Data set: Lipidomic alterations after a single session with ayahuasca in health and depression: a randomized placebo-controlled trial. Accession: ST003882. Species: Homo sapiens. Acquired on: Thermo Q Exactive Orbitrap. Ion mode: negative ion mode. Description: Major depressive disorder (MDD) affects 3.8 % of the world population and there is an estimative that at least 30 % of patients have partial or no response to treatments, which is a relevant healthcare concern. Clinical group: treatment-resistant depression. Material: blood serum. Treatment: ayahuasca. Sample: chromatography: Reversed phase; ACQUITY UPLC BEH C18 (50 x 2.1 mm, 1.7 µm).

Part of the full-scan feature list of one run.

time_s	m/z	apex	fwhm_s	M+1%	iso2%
416	285.207	8.1e4	16	-	-
416	116.080	7.6e4	58	-	-
417	171.066	8.5e4	30	-	-
417	479.323	7.8e4	11	-	-
418	347.878	1.0e5	6	-	-
418	183.005	1.0e5	27	-	-
418	125.900	8.3e4	15	-	-
418	230.935	7.9e4	6	-	-
418	147.013	7.9e4	82	-	-
418	197.963	2.0e5	113	-	-
419	364.928	9.3e4	35	-	-
419	168.030	8.7e4	72	-	-
419	274.962	8.0e4	26	-	-
419	142.012	8.0e4	29	-	-
419	189.007	7.9e4	15	-	-
420	137.027	3.1e5	22	-	-
420	219.999	9.5e4	25	-	-
420	163.040	9.5e4	51	-	-
420	415.233	7.8e4	13	-	-
421	216.918	1.4e5	27	-	-
421	330.956	1.3e5	70	-	-
421	290.906	8.9e4	18	-	-
421	136.863	8.8e4	16	-	-
421	141.011	2.5e5	18	-	-
421	172.106	8.0e4	7	-	-
423	480.309	8.4e4	10	-	-
423	424.856	7.6e4	21	-	-
424	636.349	2.5e5	11	34	-
424	134.865	1.5e5	11	-	-
424	171.020	1.3e5	66	-	-
424	385.970	1.2e5	148	-	-
424	169.017	9.6e4	29	-	-
424	327.254	7.7e4	6	-	-
425	141.011	2.7e5	20	-	-
425	412.874	8.2e4	25	-	-
425	375.166	7.5e4	18	-	-
426	395.275	1.3e5	7	-	-
426	394.281	1.2e5	5	-	-
426	451.875	8.6e4	35	-	-
426	361.012	9.2e4	27	-	-
427	403.306	1.4e5	7	-	-
428	393.278	3.2e5	7	-	-
428	465.342	1.9e5	17	-	-
428	302.999	1.4e5	8	-	-
428	141.061	1.3e5	30	-	-
428	217.087	1.2e5	44	-	-
428	508.356	1.0e5	21	-	-
428	280.236	7.6e4	14	-	-
429	348.876	1.7e5	48	-	-
429	465.334	9.2e4	11	-	-
429	255.124	8.6e4	24	-	-
429	233.978	8.5e4	14	-	-
430	758.439	1.9e5	8	44	-
430	141.063	7.5e4	4	-	-
431	698.417	1.0e5	7	-	-
431	345.155	7.8e4	32	-	-
432	372.866	9.8e4	102	-	-
433	255.961	9.7e4	89	-	-
433	282.252	7.4e4	7	-	-
434	127.040	1.2e5	94	-	-
434	300.081	9.8e4	116	-	-
434	125.900	8.6e4	16	-	-
434	469.311	7.7e4	4	-	-
435	146.972	1.3e5	7	-	-
435	479.323	7.9e4	7	-	-
435	100.934	7.7e4	4	-	-
435	111.020	7.5e4	29	-	-
436	243.160	1.1e5	43	-	-
436	442.866	1.1e5	120	-	-
436	269.013	9.1e4	32	-	-
436	142.012	7.7e4	23	-	-
437	316.925	8.8e4	13	-	-
437	187.134	8.6e4	46	-	-
437	457.998	7.4e4	9	-	-
437	341.196	7.4e4	8	-	-
438	580.362	3.5e5	12	32	-
438	146.960	1.4e5	66	-	-
438	375.293	8.8e4	12	-	-
438	257.103	7.8e4	11	-	-
438	352.949	7.5e4	36	-	-
438	217.017	1.1e5	44	-	-
439	141.026	7.8e4	7	-	-
439	285.207	7.7e4	5	-	-
440	572.805	8.0e4	6	-	-
440	146.971	1.0e5	5	-	-
440	286.951	7.9e4	9	-	-
441	183.005	8.8e4	21	-	-
442	625.237	7.6e4	8	-	-
443	146.960	1.4e5	6	-	-
443	257.240	8.7e4	4	-	-
443	140.986	7.6e4	17	-	-
443	569.222	7.6e4	11	-	-
444	431.228	8.4e4	65	-	-
444	213.016	7.9e4	5	-	-
446	125.900	1.4e5	11	-	-
446	418.913	8.9e4	17	-	-
446	479.323	7.9e4	6	-	-
447	471.281	2.5e5	16	-	-
447	510.329	1.1e5	15	-	-
447	116.080	9.4e4	38	-	-
447	165.041	8.4e4	41	-	-
448	417.551	2.0e5	7	-	-
448	275.026	1.1e5	40	-	-
448	327.181	1.1e5	52	-	-
448	233.979	1.1e5	10	-	-
448	178.963	1.1e5	7	-	-
448	216.004	1.0e5	39	-	-
448	159.976	9.7e4	9	-	-
448	122.025	9.6e4	9	-	-
448	221.999	9.5e4	31	-	-
448	256.958	9.4e4	10	-	-
448	142.910	8.9e4	62	-	-
448	259.119	7.6e4	13	-	-
449	420.297	4.2e5	7	34	-
449	491.244	4.1e5	9	-	-
449	591.280	3.6e5	6	45	40
449	619.301	2.4e5	4	48	-
449	513.303	1.9e5	9	-	-
449	445.257	1.8e5	7	-	-
449	417.097	1.8e5	8	-	-
449	400.306	1.5e5	4	-	-
449	531.284	1.2e5	11	-	-
449	104.332	1.2e5	8	-	-
449	300.081	1.1e5	21	-	-
449	375.293	1.0e5	5	-	-
449	136.863	1.0e5	14	-	-
449	131.071	1.0e5	65	-	-
449	171.066	9.4e4	19	-	-
449	215.165	9.3e4	37	-	-
449	149.061	9.1e4	83	-	-
449	155.005	9.0e4	9	-	-
449	237.950	7.9e4	46	-	-
449	341.196	7.7e4	10	-	-
449	141.011	2.7e5	39	-	-
449	391.306	1.2e5	6	-	-
449	330.947	1.1e5	15	-	-
449	512.839	8.6e4	13	-	-
449	389.182	7.6e4	6	-	-
450	250.981	4.3e5	118	-	-
450	100.934	1.3e5	8	-	-
450	361.187	9.7e4	21	-	-
450	316.925	8.6e4	6	-	-
450	435.861	7.9e4	13	-	-
451	252.979	2.4e5	15	-	-
451	304.964	1.3e5	23	-	-
451	357.192	1.0e5	13	-	-
451	146.970	1.0e5	10	-	-
451	415.234	8.4e4	14	-	-
451	303.145	8.0e4	7	-	-
452	285.207	1.1e5	10	-	-
452	229.144	9.9e4	13	-	-
452	224.023	8.9e4	40	-	-
452	132.868	2.7e5	151	-	-
452	216.916	1.1e5	10	-	-
452	257.240	7.6e4	21	-	-
453	249.150	8.2e4	28	-	-
454	434.932	8.6e4	22	-	-
454	360.017	7.5e4	12	-	-
455	406.936	7.7e4	23	-	-
456	320.997	8.4e4	10	-	-
456	230.028	8.1e4	13	-	-
457	141.062	1.3e5	13	-	-
457	394.981	8.3e4	15	-	-
457	479.323	7.7e4	5	-	-
457	131.035	7.8e4	7	-	-
458	336.894	1.0e5	14	-	-
458	178.963	8.2e4	12	-	-
459	366.886	2.3e5	32	-	-
459	183.033	7.6e4	16	-	-
460	216.919	1.2e5	28	-	-
460	229.144	8.1e4	10	-	-
460	169.017	7.9e4	8	-	-
460	465.280	1.6e5	10	-	-
460	233.978	7.7e4	4	-	-
461	315.927	2.7e5	157	-	-
461	375.894	1.3e5	47	-	-
462	245.103	9.6e4	29	-	-
462	218.963	7.7e4	37	-	-
462	333.155	7.4e4	4	-	-
463	217.089	1.1e5	36	-	-
463	147.963	1.5e5	25	-	-
463	173.045	9.5e4	20	-	-
464	255.961	8.8e4	25	-	-
464	156.951	8.1e4	5	-	-
465	470.260	9.8e4	22	-	-
465	352.949	8.8e4	30	-	-
466	129.019	1.2e5	29	-	-
466	146.972	1.2e5	10	-	-
466	100.934	8.1e4	12	-	-
466	145.087	7.7e4	11	-	-
467	330.956	1.3e5	30	-	-
467	298.156	1.1e5	21	-	-
467	433.955	1.0e5	30	-	-
467	364.928	8.1e4	12	-	-
467	397.332	7.5e4	4	-	-
468	146.960	1.1e5	16	-	-
468	163.040	1.0e5	24	-	-
468	572.804	9.6e4	12	-	-
468	316.925	9.6e4	20	-	-
468	407.187	9.0e4	13	-	-
